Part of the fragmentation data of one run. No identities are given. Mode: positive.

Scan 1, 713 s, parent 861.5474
163.1118 16
205.1208 8
219.1732 27
267.1199 13
307.1467 8
311.2594 7
378.1805 7
382.1546 7
415.1759 100
416.1783 27
417.1839 15
471.2370 73
472.2451 34
527.2995 70
527.3898 8
528.3038 22
529.3079 14
563.2318 26
564.2208 7
581.2308 10
583.3593 17
619.2974 10
637.3029 35
638.3004 15
675.3550 21
676.3567 10
693.3591 52
694.3664 28
731.4128 19
732.4211 15
749.4251 60
750.4308 28
751.4410 12
858.5349 13
859.5569 10
861.5544 13

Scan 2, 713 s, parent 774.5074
223.1837 5
231.1042 8
249.1117 8
260.1637 9
272.1754 6
277.1089 13
288.1570 12
295.1167 11
301.2292 5
304.1489 7
306.1660 16
316.1551 7
323.1483 5
334.1571 20
337.1302 5
344.1830 5
352.1745 6
374.1596 5
401.2563 7
465.1566 7
493.2773 6
600.3466 9
601.3522 6
654.4772 5
712.4749 11
713.4803 6
714.5028 28
715.4894 7
717.4555 9
719.4818 6
754.9027 6
771.5043 5
771.5535 6
772.3408 5
772.4977 22
774.5126 100

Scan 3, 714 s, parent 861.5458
149.0589 14
163.1117 12
205.1196 8
219.1750 13
267.1242 6
365.1948 9
379.1887 5
415.1762 100
416.1783 28
417.1827 6
471.2385 68
472.2395 31
473.2489 7
527.3019 91
528.3051 21
529.3004 7
563.2339 18
564.2333 6
581.2410 7
583.3646 10
619.2891 10
637.2996 35
638.3036 9
675.3588 24
693.3615 61
694.3661 20
695.3772 5
731.4156 28
732.4122 16
749.4268 41
750.4347 14
751.4348 8
787.4753 6
805.4781 10
859.5445 5
861.5535 18

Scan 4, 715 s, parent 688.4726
177.0889 6
187.0717 6
189.0878 10
205.0859 24
206.0926 7
223.0946 19
233.0801 22
251.0923 100
252.0938 18
269.1004 24
290.1411 6
308.1463 9
325.1649 28
382.2349 6
407.1652 15
417.2950 6
459.2661 7
464.2276 7
467.2061 7
497.3076 6
516.3298 6
519.2953 16
519.4052 6
520.2952 8
575.3446 9
576.3536 13
579.3122 19
580.3192 10
628.4567 7
630.4459 6
631.4192 34
632.4267 11
685.3705 7
685.4664 6
686.4597 23
688.4783 48

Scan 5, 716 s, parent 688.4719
109.0621 7
161.0970 6
177.0896 8
189.0880 9
205.0855 29
207.1030 8
223.0949 15
233.0811 31
234.0853 7
249.1190 6
251.0912 100
252.0957 17
269.1027 31
290.1379 10
325.1640 27
327.1685 6
347.1504 7
381.2197 9
403.2162 7
407.1618 9
459.2675 11
464.2250 8
516.3361 10
519.2947 36
571.3991 8
572.4007 7
575.3464 9
576.3484 8
577.3550 7
579.3157 7
628.4517 9
631.4177 17
632.4183 7
686.4648 18
686.5711 6
688.4763 66

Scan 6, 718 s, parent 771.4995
95.0987 16
150.0657 20
252.1534 15
260.1620 18
270.1490 24
288.1562 60
289.1532 19
295.1158 22
298.1884 16
306.1699 30
313.2867 18
316.1523 43
332.1435 19
333.1488 21
334.1646 64
335.1706 21
367.6545 15
381.4022 16
421.2637 27
430.2960 17
515.2336 17
517.2739 22
542.3438 25
602.3668 38
603.3972 17
654.4679 16
658.4447 16
662.3923 25
692.5151 27
712.4746 25
714.4918 100
715.4778 43
767.5192 17
768.4641 15
769.5428 21
771.4981 64

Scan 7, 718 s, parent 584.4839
147.0791 33
149.0187 31
149.0951 32
151.0809 48
165.0931 24
179.0705 50
197.0906 28
207.0652 22
209.2029 26
211.0639 21
225.0755 48
226.0756 30
243.1320 32
247.2007 31
279.1998 67
281.1423 54
282.2744 22
285.1632 32
315.1866 47
327.1440 21
335.2234 30
391.2762 22
411.2756 83
412.2776 22
441.3193 34
509.3851 43
515.3348 40
546.3895 100
547.3745 31
563.4628 39
564.5072 28
565.4843 27
567.4670 26
568.4507 35
581.3946 63
582.4139 22

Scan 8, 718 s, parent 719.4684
97.0148 7
131.0826 7
203.1030 7
236.1331 7
247.2446 9
249.0744 5
381.1705 5
401.3431 7
409.1519 5
495.2169 5
533.2747 10
550.3359 9
559.3578 5
607.3438 25
608.3626 6
715.5182 7
715.5574 7
716.5500 9
716.6310 10
717.4792 7
717.5580 7
717.7084 5
719.4662 100

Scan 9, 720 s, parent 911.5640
137.1002 7
313.2802 6
347.0893 5
415.1803 5
435.1298 7
495.3038 5
527.3042 5
563.2316 5
605.3969 10
657.3533 21
658.3472 10
666.6514 6
749.4197 5
749.4916 6
749.5537 4
908.5645 6
909.6420 6
911.5726 100

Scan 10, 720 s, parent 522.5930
123.0797 8
149.0978 14
166.0705 5
191.1060 6
225.0758 6
251.1170 7
266.2540 8
271.1525 26
296.1444 6
397.2964 22
505.4495 6
506.4652 7
519.3687 10
520.4029 24
520.5115 6
522.5968 100

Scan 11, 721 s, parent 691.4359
159.0802 5
177.0551 3
177.0897 3
187.0746 5
205.0863 5
206.0892 3
216.1385 4
223.0961 8
224.1035 3
233.0834 12
251.0925 27
252.0933 6
269.1017 13
270.1089 4
281.1243 3
290.1349 5
308.1484 8
347.1483 4
446.2142 3
459.2720 5
498.3358 3
516.3273 6
517.3205 4
519.2985 7
520.3417 3
571.3938 5
572.3880 3
576.3389 3
577.3514 5
628.4557 9
629.4545 4
631.4155 5
632.4237 5
688.4759 52
689.4774 31
691.4405 100

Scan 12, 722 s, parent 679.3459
185.1022 5
225.0743 8
308.1456 4
313.2871 7
330.1734 5
382.2244 5
404.2636 5
411.2538 5
473.2245 8
474.2352 7
476.2355 4
485.2475 5
486.2136 4
492.2675 6
503.2423 6
549.2874 17
550.2896 6
559.2708 52
560.2697 41
561.2786 5
562.2790 6
577.2801 6
579.2750 8
587.2733 14
588.2557 11
593.2868 5
609.2886 5
633.3021 9
633.3656 7
634.3113 15
647.3466 5
676.4034 5
676.4642 5
677.4317 11
677.4869 17
679.3478 100

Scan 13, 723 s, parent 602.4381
133.0663 5
151.0759 10
161.0602 28
163.0719 8
179.0700 33
189.0550 19
197.0817 13
207.0649 50
208.0692 5
225.0760 100
226.0772 14
243.0835 4
281.1410 10
299.1477 11
321.1304 10
347.2330 4
377.1907 8
381.1493 10
411.2747 16
412.2763 9
433.2540 46
434.2600 6
489.3136 8
490.3145 5
493.2771 25
523.4037 6
545.3795 44
546.3827 10
600.4204 12
602.4383 24

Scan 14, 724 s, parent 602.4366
105.0686 5
133.0645 7
135.0804 4
151.0760 5
161.0595 26
163.0758 5
179.0705 35
189.0557 21
197.0796 9
207.0645 43
208.0655 5
225.0760 100
226.0799 9
299.1488 7
321.1323 13
381.1510 4
411.2763 15
412.2775 6
433.2563 31
434.2587 7
489.3152 5
490.3157 6
491.3179 5
493.2729 16
494.2826 8
523.3976 6
545.3803 31
546.3812 11
600.4200 14
602.4382 53

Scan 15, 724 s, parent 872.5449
253.1573 5
280.1742 8
282.1837 6
285.1163 7
308.1690 9
326.1721 8
336.1518 7
337.1711 6
344.1867 11
344.2580 5
345.1922 5
355.1692 5
363.1711 5
372.1777 20
373.1922 7
373.2269 5
390.1857 9
391.2021 5
408.1985 5
428.2387 8
433.2394 7
466.2689 9
517.3646 9
557.3660 7
593.2754 15
594.2757 6
640.3782 7
693.4948 5
700.4032 10
752.4977 8
753.5052 6
812.5272 14
813.5475 14
814.5517 7
868.5519 7
872.5490 100

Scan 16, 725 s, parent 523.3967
133.0675 45
137.0547 29
142.1222 29
161.0624 22
179.0702 37
189.0600 39
207.0679 47
225.0778 100
270.3177 42
271.1627 20
272.3222 21
298.3431 51
299.1459 39
301.2956 23
370.3634 34
449.3539 23
507.4632 21
520.3661 24
520.3977 51
520.5837 23
521.3843 61
521.4437 21

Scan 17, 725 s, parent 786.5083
122.0941 7
184.0715 8
228.1819 8
254.1533 8
272.1647 11
282.1465 9
293.1036 8
300.1561 14
318.1691 11
328.1609 15
346.1661 29
347.1714 7
364.1721 11
374.2363 5
417.2716 5
418.2762 6
421.2212 7
421.2704 7
435.2937 7
442.2310 6
481.3598 6
497.3163 5
554.3649 9
598.3927 5
614.3690 11
666.4686 18
667.4682 10
674.4034 6
705.5331 10
726.4893 14
727.5234 17
728.5105 12
742.4942 8
783.5122 8
784.5557 9
786.5085 100

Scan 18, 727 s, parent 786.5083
226.1561 3
228.1517 3
245.1537 6
254.1499 6
272.1641 4
273.1584 4
282.1472 5
285.1531 3
300.1584 7
318.1670 8
319.1687 6
320.1993 4
323.1582 3
328.1508 10
346.1658 28
347.1670 8
348.1676 4
357.2037 3
364.1721 9
365.1806 3
384.2039 3
420.2346 4
442.2203 3
471.2708 3
531.2931 3
614.3690 5
615.3747 4
666.4627 5
667.4760 4
674.3797 7
675.3831 6
726.4894 12
727.4920 11
728.5177 5
783.5458 4
786.5092 100

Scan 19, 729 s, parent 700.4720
110.1113 7
122.0996 8
228.1359 8
246.1443 7
247.1070 8
256.1325 19
265.1029 8
274.1474 11
290.1317 8
320.1479 51
321.1501 12
339.2839 8
365.1739 10
422.2381 8
504.2473 30
505.2446 19
528.3272 44
530.3373 7
550.2938 11
551.2871 11
577.2739 9
585.3979 7
588.3470 20
593.2794 11
594.2803 42
595.2801 40
596.2894 8
640.4498 12
650.3068 8
696.3477 52
696.4251 10
697.3498 97
697.4409 10
697.5250 15
698.3470 30
700.4755 100

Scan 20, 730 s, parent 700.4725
118.1214 5
228.1413 6
246.1525 7
256.1346 17
261.1059 7
262.1173 6
274.1433 18
284.1281 11
292.1511 6
300.1615 6
302.1369 22
317.1939 5
320.1493 42
321.1550 10
416.2071 8
504.2487 10
505.2446 8
506.2533 6
528.3315 33
529.3365 11
549.2769 8
550.2874 13
551.2897 8
588.3516 11
589.3547 8
593.2780 7
594.2775 17
595.2844 18
640.4522 22
641.4562 18
642.4760 5
651.3011 5
696.3491 12
697.3503 24
698.3547 10
700.4752 100

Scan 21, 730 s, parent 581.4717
121.0691 4
133.0663 4
150.0893 10
161.0602 4
171.1169 5
179.0670 4
181.1215 4
192.1466 5
207.0591 8
218.1154 5
225.0789 11
236.1285 4
244.0914 5
246.1077 7
264.1199 7
265.1232 10
281.1387 8
282.1341 7
338.1949 6
411.2736 7
468.3328 6
505.4644 5
537.4359 4
565.4878 7
578.5400 5
579.3862 5
579.4257 6
581.4757 100

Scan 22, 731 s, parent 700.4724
206.1185 2
228.1372 4
246.1500 5
247.1374 2
256.1351 8
262.1127 3
274.1435 5
275.1440 4
276.1425 2
284.1272 3
292.1546 6
302.0477 2
302.1368 9
303.1424 2
317.1706 3
318.2099 2
320.1487 20
321.1515 4
416.2024 4
417.1992 2
445.2643 2
476.2206 2
504.2428 2
528.3278 12
529.3369 6
584.3886 3
588.3575 7
589.3515 4
640.4565 12
641.4542 6
642.4601 2
697.3474 3
697.5127 2
698.5795 2
698.6309 2
700.4755 100

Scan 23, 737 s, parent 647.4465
100.0193 2
171.0712 2
198.0521 2
203.1861 1
262.2546 1
279.0861 2
311.0716 3
343.1888 1
405.1901 3
423.2011 6
423.2630 2
424.1968 2
425.1950 2
435.7937 2
457.1954 2
473.3766 1
481.2555 1
507.2716 1
517.3185 4
518.3185 2
535.3246 19
536.3243 8
537.3204 1
557.2712 1
589.4359 2
616.2814 2
629.5076 2
643.3167 2
644.2994 2
644.4754 3
644.5632 2
645.3058 7
645.4128 3
645.4825 3
645.5881 2
647.4492 100

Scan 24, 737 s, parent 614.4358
121.0998 1
175.0707 2
191.1497 2
203.0919 2
228.2272 2
278.2550 2
311.2561 2
316.1183 1
334.1244 2
360.2324 4
361.2411 3
372.1773 3
372.3107 2
390.1882 9
391.1932 8
428.2371 3
479.2959 2
502.3117 18
503.3154 10
503.4056 2
504.3266 2
558.3657 2
581.4088 2
595.4121 3
611.2756 1
611.3547 1
611.4355 2
612.3723 2
612.4415 3
612.4825 5
614.4403 100

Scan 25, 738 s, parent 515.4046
109.0631 18
121.1073 20
144.1419 24
179.1094 27
181.0486 19
255.1248 27
311.1732 15
407.2234 15
454.8128 22
513.3649 24
513.3748 34
513.4074 29
515.4084 100

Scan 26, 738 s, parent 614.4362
316.1239 2
334.1249 3
335.2168 2
360.2367 4
372.1792 3
390.1874 18
391.1922 3
446.2475 2
502.3151 37
503.3163 13
504.3170 2
558.3818 2
614.4398 100

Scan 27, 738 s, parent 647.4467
119.0577 3
217.1314 3
243.1183 2
262.2564 2
309.1629 3
311.0786 3
316.1823 3
368.3190 3
406.1989 2
423.2036 9
424.2087 3
457.1926 3
481.2575 3
518.3208 3
528.2490 2
535.3232 20
536.3270 3
537.3372 3
559.2525 2
571.2850 3
616.2622 3
617.1687 3
629.4258 2
644.3041 4
644.4407 3
644.4908 3
645.3030 17
645.4087 4
645.4866 7
647.4487 100

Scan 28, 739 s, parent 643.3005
67.0194 16
143.0813 29
163.0879 18
164.0705 17
207.0637 28
209.0822 13
236.0648 13
253.0739 25
254.0752 12
271.0775 23
299.2476 17
311.0807 12
325.7111 17
360.2286 13
383.2061 25
423.1936 20
517.3227 21
520.3038 14
535.3253 56
556.2621 11
579.2894 18
607.3229 22
614.2646 11
615.2602 18
625.4696 14
640.4309 19
640.5195 11
640.5743 17
641.3406 12
641.4397 26
641.5588 19
643.3024 100

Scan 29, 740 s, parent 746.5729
193.2008 14
243.0826 12
252.2673 46
261.2269 9
262.2256 17
270.2814 27
282.2776 14
285.2446 19
297.0873 13
300.2928 19
313.2726 30
335.2546 12
431.4062 10
469.2801 45
470.2833 16
519.2893 15
534.5081 19
535.5403 15
552.5297 94
553.5305 37
565.4717 13
570.5451 100
571.5461 53
572.5506 19
577.5106 10
616.3928 16
728.5624 26
729.5458 15
731.5543 10
743.5076 16
743.6258 15
744.4506 12
744.5346 10
744.6330 12
744.6787 17
746.5779 57

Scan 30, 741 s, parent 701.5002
109.0977 5
137.0605 7
203.8228 8
247.1263 5
274.1331 10
302.1324 12
306.2061 12
311.3012 8
320.1484 10
375.1875 14
376.1860 6
376.2312 8
418.4124 7
431.2570 6
459.3166 15
488.3024 10
501.2228 6
503.2892 8
505.3119 9
505.3439 9
583.4260 6
589.3333 7
589.3856 13
590.3792 7
600.2617 10
602.2381 5
640.4620 5
684.2778 6
698.4757 5
698.5162 9
699.4924 5
699.5970 9
701.5065 100

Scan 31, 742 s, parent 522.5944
119.0479 4
175.0944 5
270.3138 6
298.3515 3
508.4821 5
519.3611 8
520.3707 16
520.4462 3
522.5980 100

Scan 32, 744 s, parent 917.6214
159.1153 10
218.9079 10
236.1485 10
299.2302 10
311.0451 11
333.0981 14
351.1102 14
352.1151 11
409.2527 11
422.7275 10
445.2911 11
503.2396 14
504.2552 21
521.2436 12
551.2773 13
552.2732 17
552.3489 11
553.2617 10
565.2496 25
566.2396 11
579.2565 21
608.2617 14
639.2798 15
640.2930 15
742.4295 10
789.9692 13
795.5681 12
855.5892 11
857.5952 10
858.6008 10
885.5298 10
914.5989 31
915.5188 10
915.5941 28
915.6863 41
917.6293 100

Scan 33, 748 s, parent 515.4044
109.1004 6
133.1029 8
151.0793 7
193.1204 68
194.1227 16
195.1227 9
237.1072 74
238.1089 11
266.2484 5
471.8031 6
512.3652 6
513.3568 6
513.4208 17
515.4032 100

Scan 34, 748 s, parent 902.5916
62.9300 11
166.1271 8
181.1829 8
285.1073 10
287.1237 9
303.1237 7
304.1334 10
309.1531 10
311.3055 7
314.1774 9
315.1843 8
331.1170 17
349.1270 27
350.1300 7
375.1971 11
406.1985 12
407.1924 16
423.2169 10
533.3177 9
536.3165 9
538.2480 8
563.2723 9
567.2313 15
598.3338 7
623.2787 8
627.2391 12
730.4399 7
733.4149 10
839.5633 16
842.5601 7
845.5316 8
899.5917 35
899.8484 8
900.5199 9
900.5889 41
902.5901 100

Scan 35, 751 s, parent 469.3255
244.1056 8
407.3838 8
417.2779 8
466.5445 5
467.3273 6
467.5224 8
469.3293 100

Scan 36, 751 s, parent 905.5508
146.1172 9
303.1247 6
309.1293 7
313.1109 8
331.1173 12
349.1295 22
350.1316 14
371.1753 7
388.1713 14
405.1892 8
406.1833 11
438.8835 7
462.2552 7
549.2087 7
567.2284 10
577.2276 6
587.4115 10
607.2541 7
609.2369 10
610.2329 6
627.2423 10
628.2407 10
629.2411 6
733.4174 6
789.4756 11
790.4354 9
790.5249 8
842.5784 12
843.5729 6
845.5465 10
846.5381 10
847.5475 6
901.5876 8
902.5972 100
903.6038 57
905.5560 81

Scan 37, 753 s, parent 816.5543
107.0835 10
169.0627 10
259.0933 14
277.1038 18
278.1146 16
283.1257 14
287.0811 15
288.7854 10
305.1021 43
305.1506 14
306.1029 13
323.1123 31
324.1179 10
356.0710 10
360.1394 12
379.1898 21
501.3276 13
525.4760 11
529.2759 12
603.3922 11
644.4219 10
649.3905 12
651.3197 11
702.4498 12
707.4154 11
750.5238 10
753.5433 10
754.5089 15
754.5636 13
756.5625 17
759.4918 27
760.5148 24
761.4988 15
813.5596 21
814.5549 53
816.5509 100

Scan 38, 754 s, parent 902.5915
160.1177 7
239.1149 6
285.1126 7
303.1185 8
311.2940 9
314.1039 7
349.1304 27
350.1295 6
365.1329 5
375.1953 5
388.1740 12
406.1886 12
424.7782 7
548.2304 5
549.2264 5
605.3712 7
610.2394 6
614.3575 7
625.2562 11
627.2499 11
630.4301 8
674.4030 7
782.5277 7
790.4938 6
842.5690 28
843.5667 10
844.3938 8
845.5312 8
846.5219 7
846.5622 10
846.6249 8
898.6246 8
899.5925 13
900.5049 10
900.5920 26
902.5912 100

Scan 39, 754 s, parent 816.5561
183.0297 9
231.0986 10
241.0821 9
259.0970 22
259.1491 9
261.1129 9
277.1060 19
278.1068 11
281.1057 13
282.1035 10
283.1177 13
287.0935 13
288.0913 9
296.1683 9
305.1020 30
306.1073 13
323.1118 45
324.1103 13
333.1733 9
342.1391 12
344.2216 8
379.1884 16
435.2344 9
535.2686 10
644.4200 11
647.3712 24
699.4709 11
708.4101 9
754.5450 9
755.5252 11
756.5376 21
759.4960 24
760.5016 14
813.5532 26
814.5469 43
816.5599 100

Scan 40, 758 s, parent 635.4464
46.9676 4
100.1087 4
207.1154 4
235.1653 5
309.1718 9
393.1840 3
394.1824 3
409.1781 12
411.1948 7
465.2455 4
466.2423 3
467.2491 3
477.3065 5
479.2976 3
481.2449 4
521.3130 25
522.3114 6
523.3218 26
524.3278 5
525.3246 3
574.4376 3
577.3660 3
580.3843 3
618.6709 4
632.4409 7
632.5185 5
633.2950 5
633.4335 46
633.5522 5
635.4451 100

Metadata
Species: Cyanobacteria
Instrument: maXis
Preparation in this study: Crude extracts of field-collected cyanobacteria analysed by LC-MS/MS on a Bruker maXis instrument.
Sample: method: maXis LC-MS/MS; material: field-collected marine cyanobacteria crude extract
Project: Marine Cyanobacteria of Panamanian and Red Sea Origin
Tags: cyanobacteria
Accession: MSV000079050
